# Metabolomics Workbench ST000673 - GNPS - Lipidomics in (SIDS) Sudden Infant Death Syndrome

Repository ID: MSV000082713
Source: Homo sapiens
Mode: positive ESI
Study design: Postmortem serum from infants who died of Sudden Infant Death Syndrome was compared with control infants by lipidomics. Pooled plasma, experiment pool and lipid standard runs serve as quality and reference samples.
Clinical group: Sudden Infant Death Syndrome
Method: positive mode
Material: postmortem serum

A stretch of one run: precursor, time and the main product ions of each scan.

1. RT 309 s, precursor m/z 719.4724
702.435  100; 616.405  88
617.180  83; 219.176  83
184.073  71; 616.183  68
618.183  50; 616.164  28
614.184  23; 465.348  14
701.572  12; 697.523  10
185.079  8; 648.426  8
557.167  7; 639.468  7
619.188  7; 168.965  6
99.094  4; 614.209  3
228.033  3; 496.268  3
496.303  3; 185.092  3
97.077  3; 698.534  2
681.550  2; 615.192  2

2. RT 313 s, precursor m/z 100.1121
55.057  100; 100.115  98
83.088  90; 58.070  6
53.044  5; 59.073  2
59.064  1

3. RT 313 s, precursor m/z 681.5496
681.550  100; 622.473  29
498.484  15; 468.475  3
474.464  2; 664.455  2
492.467  1; 621.320  1
509.188  1; 492.490  1
679.413  1; 565.242  1

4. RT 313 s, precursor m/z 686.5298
675.538  100; 638.447  40
184.073  39; 514.460  23
676.546  9; 639.455  8
492.487  6; 545.452  3
515.466  2; 676.580  2
645.295  2; 125.002  2
146.985  1

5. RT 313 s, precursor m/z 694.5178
694.515  100; 579.530  32
474.466  5; 664.975  4
492.481  4; 621.364  3
654.415  2; 74.099  2
665.469  2; 635.446  1
448.779  1; 664.998  1
407.271  1; 636.396  1
253.250  1; 676.347  1
628.403  1; 252.233  1
219.177  1; 692.185  1
634.182  1; 346.023  1

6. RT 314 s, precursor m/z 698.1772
639.454  100; 515.462  53
638.157  36; 638.452  26
514.459  22; 698.180  14
594.169  7; 521.140  4
656.172  3; 146.982  2

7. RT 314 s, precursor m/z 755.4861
755.485  100; 697.522  56
638.452  11; 514.455  5
339.295  1; 572.500  1
572.520  1; 639.460  1

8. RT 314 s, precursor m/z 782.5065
782.508  100; 697.523  80
638.456  20; 184.073  11
514.454  8; 617.424  4
723.488  4; 695.527  4
564.347  4; 219.173  4
346.173  3; 617.393  2
599.524  2; 616.403  2
700.513  2; 260.163  1
720.508  1; 217.160  1
599.477  1; 564.326  1
577.526  1; 698.511  1
720.560  1; 544.349  1

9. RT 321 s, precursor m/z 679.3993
679.393  100; 184.073  59
619.182  14; 185.076  11
621.352  4; 59.064  4
618.174  2; 617.205  2
125.000  2; 617.157  1
621.330  1

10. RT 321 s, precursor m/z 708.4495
708.443  100; 88.113  13
621.344  10; 649.495  6
525.504  4; 593.513  3
525.526  1; 501.487  1
651.424  1; 648.159  1
646.416  1; 495.498  1

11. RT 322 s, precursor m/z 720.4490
621.347  100; 616.176  61
720.443  50; 184.074  22
500.478  20; 518.494  19
690.996  16; 674.226  15
617.184  12; 100.111  6
346.010  6; 579.529  5
660.125  5; 313.142  5
654.416  4; 660.139  4
650.413  4; 680.422  3
660.229  3; 280.264  3
185.073  3; 615.172  2
661.456  2; 281.130  2
618.171  2; 617.210  2
615.195  2; 605.574  1

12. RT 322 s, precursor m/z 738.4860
738.487  100; 88.113  10
540.487  9; 184.074  8
664.460  7; 623.504  5
620.218  5; 549.482  4
723.542  4; 680.507  3
678.199  2; 619.196  2
118.124  2; 185.075  2
721.457  2; 700.484  2
85.078  1; 347.259  1
723.568  1; 540.454  1
680.532  1; 86.101  1

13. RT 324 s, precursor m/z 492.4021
429.370  100; 492.408  65
102.128  46; 475.297  40
363.171  27; 419.232  22
307.109  16; 149.022  10
165.089  9; 475.335  9
101.114  8; 251.052  7
100.115  4; 59.065  3
447.339  3; 307.178  3
88.115  3; 187.110  2
391.291  2; 101.102  1

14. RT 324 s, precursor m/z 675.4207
184.073  100; 675.421  34
615.183  14; 616.172  9
617.180  8; 657.524  2
124.999  2; 571.177  2
614.169  2; 657.548  1
557.155  1; 86.096  1

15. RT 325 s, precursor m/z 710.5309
697.528  100; 710.528  59
664.457  20; 638.460  16
469.378  12; 264.166  9
88.113  8; 540.468  7
514.463  7; 698.531  7
693.368  6; 650.156  6
470.365  6; 514.446  6
264.092  6; 184.072  5
263.126  5; 616.168  5
577.511  5; 698.519  4
693.519  3; 89.118  3
651.469  3; 643.199  3
638.426  3; 621.303  3
595.528  3; 530.146  3

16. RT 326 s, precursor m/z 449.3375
449.343  100; 431.379  75
59.064  41; 165.088  9
166.096  4; 164.079  4
432.344  3; 149.026  2
71.087  2; 429.367  1
220.138  1; 350.346  1
308.203  1; 164.119  1
151.029  1; 206.130  1
413.368  1; 167.103  1
366.226  1; 149.097  1

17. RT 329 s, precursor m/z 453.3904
453.391  100; 435.380  25
420.362  4; 187.033  2
239.147  2; 417.366  1
392.987  1; 88.122  1
187.049  1

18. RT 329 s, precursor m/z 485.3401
467.348  100; 59.062  44
424.312  20; 467.322  16
450.441  10; 467.450  5
266.274  4

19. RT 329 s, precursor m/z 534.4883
88.114  100; 534.489  19
88.078  14; 439.127  5
517.383  5; 74.097  4
397.054  2; 151.112  2
517.428  1

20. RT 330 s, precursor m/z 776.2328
776.227  100; 617.182  64
371.101  34; 355.067  27
429.088  19; 445.118  18
281.052  18; 184.072  17
741.191  16; 616.172  15
503.110  14; 341.019  13
297.083  8; 717.446  7
223.062  7; 716.256  7
638.163  6; 207.035  6
593.446  6; 267.005  4
614.176  4; 147.066  3
615.196  3; 429.059  3
519.152  3; 716.141  2
221.085  2; 389.101  2

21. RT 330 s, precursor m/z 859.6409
413.267  100; 469.364  13
469.328  8; 799.499  4
59.065  4; 797.498  3
301.140  3; 797.458  2
798.457  2; 777.507  2
219.183  1; 799.481  1
799.552  1; 616.190  1
74.098  1

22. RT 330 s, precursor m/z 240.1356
240.138  100; 127.087  58
85.042  30; 198.087  21
180.979  15; 195.130  13
156.072  11; 198.120  10
84.081  8; 139.088  8
181.094  6; 73.030  5
223.099  5; 223.116  5
198.165  5; 181.140  5
158.013  4; 157.131  4
222.127  4; 204.056  4
177.054  3; 155.095  3
115.059  3; 223.175  3
98.978  3; 152.068  2
59.064  2; 126.970  2

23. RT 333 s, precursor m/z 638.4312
638.432  100; 621.310  61
88.114  20; 509.185  13
565.246  8; 453.122  3
223.054  2; 279.115  2
565.271  1; 335.172  1
215.147  1; 594.180  1
621.389  1; 397.056  1
271.208  1

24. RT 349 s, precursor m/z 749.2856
616.174  100; 577.516  19
749.278  4; 690.489  2
557.159  2; 689.241  2
313.274  2; 631.151  2
689.275  2

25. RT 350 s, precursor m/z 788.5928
603.533  100; 730.538  24
184.074  13; 647.492  8
352.286  2

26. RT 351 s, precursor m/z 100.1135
55.058  100; 100.115  98
83.087  79; 59.077  6
53.039  3; 58.072  2
53.047  1

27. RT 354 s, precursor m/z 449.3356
449.337  100; 59.064  61
366.194  4; 350.344  4
371.270  2; 163.142  2
324.165  2

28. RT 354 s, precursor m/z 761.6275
703.573  100; 184.073  26
761.624  20; 685.565  1

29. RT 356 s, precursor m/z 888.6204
830.566  100; 888.617  24
184.074  10; 827.932  1

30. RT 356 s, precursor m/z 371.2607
371.265  100; 362.257  29
162.947  18; 222.020  14
59.062  13; 264.267  8
354.389  8; 129.055  5
264.276  4; 354.274  4
259.198  3; 121.102  3
102.130  3; 88.114  3
118.919  1; 259.177  1
101.058  1; 93.072  1
